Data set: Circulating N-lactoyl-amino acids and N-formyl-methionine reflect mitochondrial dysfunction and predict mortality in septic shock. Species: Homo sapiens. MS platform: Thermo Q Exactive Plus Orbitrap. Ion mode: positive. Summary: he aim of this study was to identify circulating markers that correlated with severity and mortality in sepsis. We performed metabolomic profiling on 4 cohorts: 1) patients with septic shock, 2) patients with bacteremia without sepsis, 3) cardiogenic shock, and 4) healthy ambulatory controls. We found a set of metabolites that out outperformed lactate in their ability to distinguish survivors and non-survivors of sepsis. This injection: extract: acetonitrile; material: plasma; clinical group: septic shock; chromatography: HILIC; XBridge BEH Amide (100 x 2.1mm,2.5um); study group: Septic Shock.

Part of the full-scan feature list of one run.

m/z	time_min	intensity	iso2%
728.802	5.48	3.6e5	-
474.803	5.48	3.5e5	-
632.783	5.48	3.4e5	-
670.737	5.48	3.3e5	-
230.079	5.48	3.2e5	-
138.932	5.48	2.7e5	-
639.736	5.48	2.5e5	-
806.667	5.48	2.4e5	-
434.849	5.48	2.3e5	-
618.769	5.48	2.3e5	-
670.758	5.48	2.3e5	-
617.772	5.48	2.2e5	-
785.700	5.48	2.1e5	-
416.895	5.48	2.1e5	-
708.693	5.48	2.0e5	-
715.749	5.48	2.0e5	-
236.903	5.48	2.0e5	-
922.754	5.48	1.9e5	-
534.805	5.48	1.9e5	-
610.716	5.48	1.8e5	-
572.780	5.48	1.8e5	-
83.222	5.48	1.7e5	-
390.859	5.48	1.7e5	-
835.687	5.48	1.6e5	-
514.833	5.48	1.6e5	-
612.809	5.48	1.6e5	-
308.850	5.48	1.3e5	-
722.726	5.48	1.2e5	-
178.865	5.48	1.2e5	-
276.868	5.48	1.2e5	-
355.012	5.48	1.2e5	-
182.888	5.48	1.2e5	-
380.880	5.48	9.5e4	-
534.824	5.48	9.4e4	-
338.851	5.48	9.2e4	-
122.925	5.50	9.2e5	-
84.911	5.50	5.1e5	-
265.035	5.50	4.5e5	-
121.923	5.50	3.5e5	-
793.762	5.50	1.9e5	-
632.802	5.50	1.2e5	-
557.875	5.52	1.2e6	-
690.898	5.52	1.1e6	-
655.852	5.52	1.0e6	-
464.906	5.52	1.0e6	-
319.910	5.52	9.7e5	-
687.888	5.52	9.1e5	-
491.934	5.52	7.4e5	-
132.066	5.52	7.3e5	-
502.843	5.52	5.8e5	-
559.873	5.52	5.6e5	-
657.852	5.52	5.5e5	-
401.856	5.52	5.4e5	-
77.927	5.52	5.4e5	-
366.911	5.52	5.4e5	-
756.839	5.52	4.9e5	-
221.933	5.52	4.8e5	-
698.797	5.52	4.6e5	-
461.895	5.52	4.6e5	-
406.864	5.52	4.4e5	-
600.819	5.52	4.0e5	-
207.978	5.52	4.0e5	-
172.973	5.52	3.9e5	-
518.874	5.52	3.2e5	-
79.990	5.52	3.0e5	-
321.909	5.52	2.7e5	-
499.833	5.52	2.7e5	-
753.827	5.52	2.7e5	-
138.933	5.52	2.7e5	-
662.861	5.52	2.3e5	-
136.952	5.52	2.2e5	-
362.856	5.52	2.2e5	-
695.784	5.52	2.1e5	-
176.865	5.52	2.1e5	-
504.822	5.52	1.9e5	-
662.818	5.52	1.8e5	-
315.879	5.52	1.8e5	-
466.904	5.52	1.6e5	-
234.797	5.52	1.5e5	-
616.851	5.52	1.5e5	-
634.783	5.52	1.4e5	-
223.931	5.52	1.4e5	-
176.796	5.52	1.3e5	-
235.040	5.52	1.2e5	-
136.962	5.52	1.2e5	-
121.916	5.52	1.2e5	-
79.925	5.52	8.9e4	-
137.047	5.52	8.8e4	-
461.878	5.52	7.6e4	-
224.943	5.54	1.1e6	-
404.866	5.54	1.1e6	-
494.944	5.54	8.9e5	-
592.921	5.54	8.9e5	-
324.918	5.54	5.8e5	-
398.965	5.54	5.7e5	-
410.049	5.54	5.6e5	-
306.889	5.54	5.6e5	-
196.061	5.54	5.4e5	-
176.884	5.54	5.3e5	-
689.888	5.54	3.9e5	-
